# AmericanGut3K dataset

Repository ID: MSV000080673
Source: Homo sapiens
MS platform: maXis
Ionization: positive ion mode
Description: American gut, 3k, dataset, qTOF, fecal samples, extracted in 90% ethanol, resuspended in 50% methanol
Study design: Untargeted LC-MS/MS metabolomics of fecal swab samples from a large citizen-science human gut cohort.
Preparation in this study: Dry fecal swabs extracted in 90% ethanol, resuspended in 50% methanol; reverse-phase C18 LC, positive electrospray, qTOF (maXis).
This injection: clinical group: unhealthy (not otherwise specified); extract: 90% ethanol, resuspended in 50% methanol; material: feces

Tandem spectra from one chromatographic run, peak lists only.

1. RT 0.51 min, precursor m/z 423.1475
[169.033,7]
[216.042,8]
[217.121,6]
[284.130,11]
[293.194,7]
[322.203,7]
[327.023,10]
[331.221,8]
[338.189,7]
[355.193,6]
[355.939,10]
[382.852,10]
[405.102,9]
[423.149,100]

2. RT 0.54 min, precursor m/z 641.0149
[123.995,48]
[143.072,66]
[209.027,38]
[220.098,62]
[246.115,45]
[247.933,41]
[330.104,100]
[377.048,47]
[423.152,86]
[427.867,40]
[475.994,41]
[597.964,40]
[602.039,78]
[604.027,40]

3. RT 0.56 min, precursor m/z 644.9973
[183.038,17]
[190.971,16]
[242.994,20]
[353.976,15]
[391.093,15]
[419.475,18]
[423.149,21]
[432.923,17]
[481.128,20]
[520.309,17]
[530.590,20]
[551.853,16]
[602.018,20]
[643.237,100]

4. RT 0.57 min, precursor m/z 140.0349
[112.078,5]
[116.965,18]
[122.096,8]
[140.034,100]

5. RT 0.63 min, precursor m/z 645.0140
[208.038,11]
[250.933,11]
[274.933,14]
[389.136,13]
[422.992,9]
[423.149,9]
[481.128,10]
[532.647,11]
[576.954,13]
[585.216,9]
[601.172,9]
[602.037,14]
[643.238,91]
[645.012,100]

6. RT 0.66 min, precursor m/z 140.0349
[96.079,3]
[113.967,5]
[116.966,3]
[121.028,3]
[126.975,4]
[127.948,2]
[140.035,100]

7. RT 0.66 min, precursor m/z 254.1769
[110.072,12]
[120.016,11]
[125.073,26]
[132.073,9]
[160.977,11]
[167.117,15]
[185.107,12]
[194.126,29]
[195.115,100]
[196.114,17]
[224.985,9]
[228.015,10]
[230.964,11]
[252.192,11]

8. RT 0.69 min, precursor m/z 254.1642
[97.064,12]
[100.078,10]
[136.924,9]
[138.961,14]
[149.072,13]
[167.121,11]
[194.129,37]
[195.082,11]
[195.113,100]
[196.114,22]
[201.011,12]
[204.968,10]
[234.932,11]
[237.132,23]

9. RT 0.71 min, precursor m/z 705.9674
[83.060,8]
[225.037,16]
[280.816,10]
[288.940,7]
[290.004,10]
[327.874,7]
[351.956,8]
[377.865,9]
[498.946,8]
[539.188,8]
[602.023,21]
[607.136,7]
[636.696,8]
[644.009,100]

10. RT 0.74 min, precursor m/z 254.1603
[125.072,4]
[126.155,6]
[167.119,27]
[194.128,15]
[195.113,51]
[196.117,10]
[203.918,5]
[213.918,4]
[230.807,5]
[234.947,4]
[237.141,6]
[239.150,4]
[251.934,5]
[254.158,100]

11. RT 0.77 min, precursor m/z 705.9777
[189.059,5]
[371.088,4]
[411.243,5]
[414.391,5]
[455.975,8]
[497.989,6]
[539.165,5]
[540.174,5]
[643.942,5]
[644.011,100]
[645.015,8]
[645.912,5]
[685.961,6]
[705.978,57]

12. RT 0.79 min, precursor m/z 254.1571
[120.080,11]
[125.066,13]
[159.977,9]
[166.138,14]
[167.118,13]
[194.126,29]
[195.116,100]
[198.918,8]
[213.918,8]
[214.920,8]
[220.107,7]
[227.034,8]
[234.956,6]
[238.883,15]

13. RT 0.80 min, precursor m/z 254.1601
[90.979,4]
[122.096,3]
[125.072,7]
[154.076,3]
[167.114,12]
[168.112,4]
[189.920,3]
[195.113,53]
[198.937,4]
[200.076,4]
[220.113,7]
[232.885,3]
[236.907,3]
[254.161,100]

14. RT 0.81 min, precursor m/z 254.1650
[122.092,4]
[125.070,7]
[153.063,5]
[167.118,18]
[194.122,7]
[195.114,49]
[196.116,6]
[201.923,6]
[207.987,4]
[212.934,4]
[216.912,4]
[228.007,4]
[237.128,4]
[254.162,100]

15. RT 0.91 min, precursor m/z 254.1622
[122.097,3]
[136.075,2]
[166.134,4]
[167.118,12]
[167.140,4]
[194.131,6]
[195.114,36]
[196.119,3]
[213.093,2]
[220.115,2]
[234.955,3]
[236.963,2]
[237.131,2]
[254.160,100]

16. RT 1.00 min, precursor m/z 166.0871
[74.953,4]
[84.960,14]
[103.051,5]
[104.892,3]
[112.966,6]
[120.080,100]
[121.062,5]
[121.084,14]
[125.992,7]
[126.039,10]
[131.051,5]
[143.995,12]
[151.092,7]
[162.001,5]

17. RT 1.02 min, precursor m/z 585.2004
[241.016,7]
[274.098,9]
[274.928,6]
[390.196,10]
[405.140,8]
[419.875,7]
[436.211,7]
[440.991,7]
[449.984,6]
[464.875,11]
[483.854,9]
[540.805,7]
[569.858,7]
[585.201,100]

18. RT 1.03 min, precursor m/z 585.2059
[178.894,6]
[366.112,10]
[371.878,6]
[439.118,8]
[483.940,7]
[502.183,10]
[504.818,7]
[508.246,6]
[518.507,7]
[556.778,7]
[558.002,7]
[558.021,9]
[578.178,6]
[585.199,100]

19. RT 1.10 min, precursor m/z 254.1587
[82.062,3]
[98.059,2]
[122.094,3]
[125.073,4]
[149.058,2]
[167.116,9]
[168.122,2]
[185.102,2]
[194.128,18]
[195.113,46]
[196.113,7]
[237.131,5]
[241.930,3]
[254.162,100]

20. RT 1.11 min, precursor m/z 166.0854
[84.960,23]
[102.970,9]
[107.052,8]
[118.940,5]
[120.082,100]
[121.082,8]
[124.089,11]
[125.991,15]
[131.046,5]
[138.112,6]
[143.993,5]
[149.043,4]
[166.088,63]

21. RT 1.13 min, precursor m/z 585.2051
[250.973,5]
[279.990,3]
[312.015,5]
[321.181,3]
[364.031,4]
[366.117,3]
[391.967,4]
[413.975,4]
[463.816,5]
[483.898,3]
[513.311,4]
[533.908,4]
[558.013,6]
[585.198,100]

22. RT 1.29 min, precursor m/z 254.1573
[125.067,5]
[153.065,3]
[167.116,9]
[168.118,2]
[194.128,5]
[195.113,70]
[196.116,5]
[212.140,2]
[213.919,3]
[238.898,3]
[245.063,2]
[254.160,100]

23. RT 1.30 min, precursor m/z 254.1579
[101.948,4]
[125.071,7]
[161.005,4]
[166.132,4]
[167.116,11]
[192.944,5]
[194.128,7]
[195.113,85]
[196.114,11]
[213.922,6]
[220.102,3]
[225.013,3]
[225.047,3]
[254.162,100]

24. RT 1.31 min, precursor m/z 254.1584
[98.061,2]
[125.071,1]
[126.028,1]
[166.129,1]
[167.116,7]
[174.918,2]
[193.098,2]
[194.132,9]
[195.112,39]
[196.113,7]
[225.028,2]
[237.135,3]
[239.146,2]
[254.162,100]

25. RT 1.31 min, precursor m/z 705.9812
[84.909,9]
[86.100,13]
[163.028,8]
[172.980,8]
[243.967,10]
[247.041,7]
[256.943,7]
[351.370,7]
[455.980,6]
[601.162,6]
[602.027,47]
[644.010,100]
[645.014,17]
[705.983,48]

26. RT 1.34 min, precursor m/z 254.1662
[99.063,3]
[122.094,2]
[125.073,10]
[157.992,2]
[167.117,16]
[167.143,2]
[186.989,3]
[194.055,4]
[194.129,7]
[195.113,100]
[196.116,13]
[219.935,2]
[221.108,2]
[237.134,8]

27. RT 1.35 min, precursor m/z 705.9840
[175.032,5]
[244.851,8]
[332.939,12]
[336.876,6]
[375.977,8]
[529.011,6]
[548.763,6]
[575.971,5]
[582.020,6]
[602.015,11]
[615.303,6]
[644.007,100]
[645.008,16]
[656.728,5]

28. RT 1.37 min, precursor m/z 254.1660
[111.130,3]
[122.100,2]
[125.066,5]
[126.079,3]
[127.094,2]
[137.056,2]
[167.118,9]
[194.131,6]
[195.113,59]
[196.115,12]
[211.924,2]
[214.914,2]
[218.950,2]
[254.162,100]

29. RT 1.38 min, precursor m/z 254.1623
[123.099,2]
[125.070,3]
[139.007,2]
[150.092,1]
[167.119,12]
[168.117,3]
[194.126,5]
[195.111,55]
[196.120,5]
[233.018,1]
[234.949,3]
[237.132,2]
[239.145,3]
[254.162,100]

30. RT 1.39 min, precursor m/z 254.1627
[125.071,8]
[141.091,3]
[166.134,5]
[167.120,9]
[168.119,6]
[177.106,3]
[194.102,2]
[194.133,8]
[195.113,95]
[196.114,8]
[232.137,2]
[233.882,3]
[238.139,4]
[254.162,100]

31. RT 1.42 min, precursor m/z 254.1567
[113.084,3]
[122.094,3]
[125.077,3]
[138.097,2]
[165.145,4]
[167.118,14]
[168.123,3]
[194.133,6]
[194.942,3]
[195.113,100]
[196.116,7]
[212.137,3]
[237.134,4]
[240.056,3]

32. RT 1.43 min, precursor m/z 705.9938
[176.039,9]
[272.005,10]
[352.959,9]
[362.851,11]
[394.931,7]
[443.837,8]
[464.120,8]
[477.986,7]
[490.792,12]
[539.171,8]
[602.024,40]
[622.027,15]
[644.011,100]
[644.999,14]

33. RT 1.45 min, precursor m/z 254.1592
[77.983,3]
[125.070,4]
[137.962,2]
[140.995,2]
[167.118,10]
[168.127,2]
[194.128,13]
[195.112,79]
[196.113,5]
[212.142,4]
[234.949,4]
[237.131,2]
[249.195,3]
[254.161,100]

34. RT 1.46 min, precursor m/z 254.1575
[84.080,2]
[125.071,8]
[126.074,2]
[167.118,16]
[168.126,2]
[195.112,83]
[196.122,4]
[237.135,6]
[238.120,2]
[254.161,100]

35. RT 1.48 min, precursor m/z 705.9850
[84.080,9]
[189.977,7]
[343.024,9]
[459.986,11]
[501.793,8]
[539.160,8]
[582.031,8]
[601.485,11]
[602.017,13]
[622.033,14]
[644.014,100]
[645.001,17]
[668.015,8]
[705.979,48]

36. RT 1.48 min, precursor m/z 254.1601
[123.120,2]
[125.072,4]
[139.149,2]
[154.075,2]
[167.112,3]
[194.130,7]
[195.112,69]
[196.116,19]
[197.107,2]
[199.928,2]
[209.138,4]
[231.934,2]
[238.136,3]
[254.162,100]

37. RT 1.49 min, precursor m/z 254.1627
[125.071,3]
[151.087,2]
[167.118,9]
[173.005,2]
[186.920,2]
[194.129,7]
[195.113,78]
[196.116,8]
[212.147,2]
[219.208,2]
[236.942,2]
[237.136,3]
[237.152,3]
[254.161,100]

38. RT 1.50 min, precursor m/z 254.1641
[125.071,9]
[128.109,2]
[153.066,3]
[154.072,2]
[167.118,12]
[168.119,2]
[195.020,2]
[195.113,87]
[196.113,8]
[197.126,2]
[220.112,2]
[234.952,3]
[237.136,3]
[254.161,100]

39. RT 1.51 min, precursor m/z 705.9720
[97.027,5]
[307.982,6]
[539.152,9]
[540.171,6]
[582.453,5]
[593.829,7]
[595.925,5]
[602.017,10]
[622.013,11]
[637.984,10]
[644.014,100]
[645.009,15]
[661.073,6]
[688.009,6]

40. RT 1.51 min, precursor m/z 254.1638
[97.075,2]
[98.061,3]
[122.095,2]
[125.070,5]
[126.073,3]
[149.079,2]
[165.066,3]
[167.119,10]
[194.126,2]
[195.113,76]
[196.115,13]
[212.138,3]
[235.047,2]
[254.160,100]

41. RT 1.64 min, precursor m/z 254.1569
[98.112,2]
[122.097,3]
[125.072,9]
[167.119,14]
[194.129,2]
[195.113,100]
[196.117,11]
[209.151,2]
[254.161,100]

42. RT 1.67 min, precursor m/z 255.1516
[95.086,7]
[122.099,7]
[125.068,7]
[132.968,3]
[150.090,3]
[167.118,24]
[168.123,5]
[194.133,6]
[195.111,100]
[196.116,20]
[212.137,9]
[237.133,3]
[238.140,3]
[239.150,5]

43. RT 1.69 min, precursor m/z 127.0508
[84.961,100]
[101.039,6]
[102.969,9]
[110.020,9]
[116.966,5]
[127.050,28]

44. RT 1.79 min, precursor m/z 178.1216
[91.055,12]
[98.985,3]
[119.049,31]
[122.938,3]
[128.928,4]
[131.000,4]
[150.012,5]
[151.071,3]
[152.191,3]
[158.973,6]
[172.950,3]
[178.123,100]

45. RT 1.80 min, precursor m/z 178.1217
[91.055,21]
[99.041,8]
[119.048,52]
[129.072,5]
[140.997,6]
[155.976,5]
[178.124,100]

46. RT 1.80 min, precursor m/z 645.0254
[206.966,11]
[247.124,12]
[274.099,20]
[331.102,15]
[332.108,12]
[353.978,17]
[423.971,19]
[479.985,12]
[498.899,11]
[534.902,12]
[536.825,11]
[550.062,12]
[568.896,11]
[643.233,100]

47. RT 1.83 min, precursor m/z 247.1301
[86.095,54]
[107.067,10]
[127.041,6]
[130.099,9]
[132.102,73]
[155.114,16]
[201.122,100]
[202.079,6]
[202.118,15]
[203.128,7]
[219.989,6]
[229.119,6]
[235.898,6]
[247.129,93]

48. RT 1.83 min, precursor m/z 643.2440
[129.050,9]
[144.075,11]
[254.925,9]
[321.103,10]
[322.114,12]
[329.961,9]
[330.103,29]
[338.914,9]
[468.836,9]
[517.195,9]
[601.104,12]
[602.016,15]
[641.009,34]
[643.245,100]

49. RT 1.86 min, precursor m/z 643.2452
[249.085,12]
[330.104,46]
[400.927,10]
[425.936,10]
[482.198,10]
[532.910,10]
[545.152,11]
[561.988,11]
[569.637,10]
[602.015,20]
[602.879,10]
[640.256,17]
[640.995,37]
[643.237,100]

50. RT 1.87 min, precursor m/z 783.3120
[85.026,12]
[97.028,21]
[113.057,11]
[127.038,8]
[143.071,55]
[145.039,9]
[155.069,8]
[185.080,32]
[203.095,54]
[221.103,100]
[222.100,13]
[325.111,13]
[383.155,26]
[401.166,9]

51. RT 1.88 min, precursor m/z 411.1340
[81.035,10]
[85.028,7]
[115.950,7]
[211.055,6]
[229.064,10]
[237.024,7]
[249.073,7]
[277.059,6]
[301.090,22]
[319.091,9]
[328.062,11]
[340.226,6]
[401.989,10]
[411.134,100]

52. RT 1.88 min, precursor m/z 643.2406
[197.020,7]
[265.065,7]
[301.080,5]
[321.101,9]
[330.104,17]
[331.116,7]
[451.127,7]
[518.105,7]
[575.392,6]
[594.076,6]
[602.003,8]
[641.005,20]
[641.499,9]
[643.240,100]

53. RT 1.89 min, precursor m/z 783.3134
[85.028,8]
[97.030,18]
[143.070,66]
[144.075,9]
[145.052,12]
[146.050,6]
[167.072,8]
[185.080,29]
[203.092,27]
[204.098,6]
[221.101,100]
[222.105,30]
[383.157,30]
[384.156,15]

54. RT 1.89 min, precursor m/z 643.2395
[183.984,6]
[221.095,6]
[229.924,5]
[321.103,10]
[330.109,35]
[411.092,6]
[413.129,6]
[414.969,6]
[481.187,12]
[523.193,6]
[602.025,6]
[640.410,6]
[641.012,6]
[643.239,100]

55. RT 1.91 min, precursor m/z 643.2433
[141.050,4]
[249.080,4]
[301.106,4]
[321.100,7]
[330.107,8]
[362.344,4]
[411.130,4]
[463.183,4]
[481.196,5]
[577.492,5]
[602.031,6]
[625.948,4]
[640.233,4]
[643.239,100]

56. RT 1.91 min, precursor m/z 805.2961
[202.047,6]
[292.080,6]
[305.089,5]
[405.135,9]
[411.160,5]
[412.143,5]
[423.152,14]
[430.100,5]
[539.159,6]
[585.204,7]
[622.046,7]
[626.267,7]
[802.286,13]
[805.296,100]

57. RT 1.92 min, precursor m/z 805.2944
[203.096,6]
[220.050,6]
[254.981,7]
[405.134,13]
[411.134,10]
[412.136,9]
[413.136,6]
[423.147,11]
[439.106,7]
[486.889,7]
[722.265,6]
[802.284,10]
[803.288,10]
[805.291,100]

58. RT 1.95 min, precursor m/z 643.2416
[89.946,3]
[321.103,2]
[330.110,20]
[331.123,3]
[464.172,2]
[506.142,2]
[539.995,2]
[583.224,3]
[593.753,2]
[622.029,4]
[625.229,2]
[640.235,8]
[640.734,6]
[643.242,100]

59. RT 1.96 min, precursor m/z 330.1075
[85.028,4]
[97.026,6]
[131.042,3]
[190.041,3]
[205.047,4]
[217.038,6]
[220.059,3]
[229.067,5]
[240.078,15]
[249.080,6]
[300.101,6]
[321.104,21]
[322.103,6]
[330.107,100]

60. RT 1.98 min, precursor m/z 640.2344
[97.027,14]
[143.069,41]
[173.080,10]
[203.092,30]
[221.102,26]
[249.080,15]
[300.094,20]
[321.107,23]
[330.110,100]
[481.193,8]
[524.210,7]
[583.222,13]
[625.231,10]
[640.237,57]

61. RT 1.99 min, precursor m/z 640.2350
[97.032,9]
[143.070,28]
[185.079,11]
[203.090,10]
[221.100,20]
[259.045,6]
[321.105,18]
[330.107,100]
[441.193,11]
[523.192,8]
[539.163,6]
[583.223,9]
[622.014,6]
[640.236,49]

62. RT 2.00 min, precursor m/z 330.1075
[124.030,3]
[144.075,2]
[148.040,3]
[181.044,3]
[217.036,3]
[219.071,2]
[240.075,3]
[259.049,4]
[271.047,2]
[300.094,10]
[319.070,4]
[321.102,23]
[322.108,4]
[330.109,100]

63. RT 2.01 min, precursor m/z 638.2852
[97.027,9]
[143.071,52]
[144.071,7]
[145.053,8]
[157.017,8]
[203.091,16]
[221.101,40]
[321.104,19]
[330.107,100]
[383.152,8]
[389.146,8]
[436.151,7]
[441.201,8]
[625.222,12]

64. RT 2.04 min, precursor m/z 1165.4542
[143.071,91]
[145.050,16]
[185.086,14]
[203.090,37]
[221.102,100]
[383.152,34]
[384.159,26]
[423.198,10]
[442.196,10]
[545.211,31]
[603.250,12]
[643.245,20]
[693.091,11]
[847.552,11]

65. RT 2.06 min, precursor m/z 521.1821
[114.018,9]
[145.063,9]
[203.053,9]
[229.071,18]
[240.071,9]
[241.088,10]
[262.067,11]
[321.101,11]
[322.096,8]
[447.166,9]
[478.416,10]
[499.907,11]
[516.995,9]
[521.187,100]

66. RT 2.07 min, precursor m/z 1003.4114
[97.029,15]
[143.071,100]
[145.046,18]
[185.079,21]
[203.091,96]
[221.101,72]
[222.107,35]
[279.143,30]
[293.034,14]
[383.160,38]
[384.160,22]
[441.199,39]
[495.157,12]
[603.250,18]

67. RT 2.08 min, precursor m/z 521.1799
[143.075,11]
[155.070,12]
[170.995,9]
[201.009,8]
[203.090,8]
[229.030,9]
[321.105,13]
[330.110,16]
[342.030,7]
[424.125,8]
[440.120,8]
[449.070,11]
[466.217,8]
[521.181,100]

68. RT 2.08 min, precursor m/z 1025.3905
[221.105,12]
[230.037,10]
[301.084,16]
[373.076,11]
[434.975,11]
[521.683,17]
[539.157,12]
[626.244,12]
[643.221,11]
[701.213,13]
[872.206,11]
[968.735,13]
[1022.376,23]
[1025.390,100]

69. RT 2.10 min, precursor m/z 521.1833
[115.039,9]
[139.032,12]
[258.085,17]
[260.053,14]
[300.105,11]
[301.082,17]
[314.066,9]
[321.100,13]
[333.106,15]
[431.229,14]
[467.202,9]
[482.159,9]
[519.259,9]
[521.181,100]

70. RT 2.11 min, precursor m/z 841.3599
[97.028,18]
[143.071,100]
[144.069,16]
[155.068,23]
[185.081,50]
[203.094,50]
[204.092,11]
[221.102,55]
[276.038,16]
[279.146,57]
[280.149,23]
[330.113,11]
[441.198,17]
[751.920,15]

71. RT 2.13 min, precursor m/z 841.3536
[85.029,18]
[97.028,14]
[113.062,28]
[117.036,11]
[143.073,100]
[145.047,16]
[155.076,16]
[185.082,42]
[203.091,40]
[221.103,54]
[279.144,77]
[383.156,30]
[413.937,11]
[441.195,15]

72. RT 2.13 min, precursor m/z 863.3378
[97.029,21]
[205.097,12]
[221.100,16]
[277.108,10]
[339.094,11]
[384.156,18]
[396.034,10]
[440.150,12]
[463.175,10]
[585.214,11]
[622.029,11]
[644.249,16]
[683.240,12]
[863.343,100]

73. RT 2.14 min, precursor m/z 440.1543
[143.070,12]
[147.065,7]
[168.938,10]
[201.015,7]
[205.089,8]
[220.178,9]
[231.068,9]
[240.071,8]
[284.181,13]
[330.106,8]
[350.181,8]
[374.928,10]
[431.143,8]
[440.156,100]

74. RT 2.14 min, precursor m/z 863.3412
[185.082,9]
[221.102,7]
[243.024,7]
[327.074,6]
[385.074,6]
[411.145,8]
[440.151,17]
[481.190,10]
[554.166,6]
[567.227,6]
[643.251,7]
[683.260,6]
[861.317,6]
[863.332,100]

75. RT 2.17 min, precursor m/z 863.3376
[143.076,6]
[222.112,5]
[243.087,6]
[271.083,4]
[400.038,5]
[440.156,18]
[440.657,5]
[441.209,4]
[523.201,4]
[582.216,4]
[584.126,4]
[860.824,4]
[861.713,4]
[863.341,100]

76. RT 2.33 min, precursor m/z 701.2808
[152.072,6]
[190.051,7]
[204.091,6]
[240.118,6]
[406.904,7]
[423.147,12]
[440.006,8]
[447.169,9]
[510.035,6]
[641.539,6]
[644.023,8]
[683.277,8]
[695.964,10]
[701.286,100]

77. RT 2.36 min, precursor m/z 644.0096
[143.072,6]
[204.095,12]
[261.111,5]
[377.129,7]
[380.105,4]
[397.984,5]
[479.045,6]
[526.524,8]
[527.939,5]
[552.789,7]
[601.277,5]
[602.018,16]
[640.990,8]
[644.010,100]

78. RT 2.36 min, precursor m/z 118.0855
[95.012,6]
[105.515,11]
[118.085,100]

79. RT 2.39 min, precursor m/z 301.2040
[89.060,30]
[133.086,24]
[177.111,12]
[239.150,2]
[283.175,100]
[284.178,14]
[285.180,2]

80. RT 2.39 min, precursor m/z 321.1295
[178.911,2]
[198.950,2]
[261.133,3]
[262.135,2]
[318.716,3]
[319.137,100]
[321.133,16]

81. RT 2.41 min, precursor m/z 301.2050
[89.060,24]
[133.085,26]
[177.112,11]
[221.134,3]
[239.149,4]
[283.175,100]
[284.179,13]
[285.186,3]

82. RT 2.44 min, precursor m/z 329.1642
[87.045,11]
[103.039,100]
[103.075,6]
[104.076,4]
[147.062,7]
[191.092,23]
[207.121,11]
[209.101,9]
[235.116,12]
[265.128,80]
[266.142,8]
[275.107,13]
[311.134,64]
[312.136,8]

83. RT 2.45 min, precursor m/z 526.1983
[120.080,70]
[143.090,15]
[146.027,22]
[193.016,13]
[222.087,12]
[228.095,17]
[240.100,20]
[258.111,12]
[260.068,19]
[379.135,20]
[488.079,14]
[498.196,13]
[508.188,25]
[526.203,100]

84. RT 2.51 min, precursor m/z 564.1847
[133.078,15]
[143.066,13]
[148.055,36]
[176.083,86]
[219.127,13]
[274.015,14]
[347.985,12]
[388.155,100]
[389.164,36]
[390.146,51]
[394.061,14]
[489.518,14]
[505.054,14]
[561.288,16]

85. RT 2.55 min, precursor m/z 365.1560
[163.086,3]
[168.061,3]
[199.169,3]
[201.995,4]
[228.001,3]
[236.000,3]
[274.145,3]
[286.044,4]
[305.163,4]
[336.131,3]
[337.204,3]
[346.088,4]
[363.165,90]
[365.158,100]

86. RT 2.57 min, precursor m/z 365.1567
[305.157,13]
[363.163,100]
[365.159,13]

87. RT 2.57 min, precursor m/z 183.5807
[97.963,19]
[113.966,58]
[115.977,27]
[139.051,69]
[141.958,100]
[159.969,54]
[161.064,93]
[162.204,21]
[164.984,19]
[176.992,18]
[177.962,18]
[179.977,18]

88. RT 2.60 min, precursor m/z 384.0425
[88.046,7]
[89.059,10]
[176.069,9]
[177.118,12]
[185.077,11]
[231.016,8]
[258.084,11]
[259.074,9]
[260.912,8]
[304.088,100]
[305.087,10]
[355.195,8]
[382.169,9]
[384.046,19]

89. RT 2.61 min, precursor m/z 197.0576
[133.019,8]
[136.933,6]
[139.052,11]
[140.950,5]
[142.043,8]
[146.039,13]
[155.047,6]
[159.050,8]
[165.029,5]
[168.056,29]
[189.042,4]
[190.947,5]
[192.999,5]
[197.058,100]

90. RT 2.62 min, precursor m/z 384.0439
[184.074,10]
[185.081,17]
[231.043,8]
[238.020,11]
[239.081,12]
[250.177,8]
[253.054,10]
[278.017,8]
[299.044,8]
[301.032,8]
[304.087,100]
[305.090,11]
[374.014,9]
[384.039,13]

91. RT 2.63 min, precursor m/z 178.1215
[84.961,8]
[90.061,6]
[91.045,5]
[97.994,7]
[114.985,8]
[119.051,21]
[158.961,6]
[159.956,6]
[178.121,100]
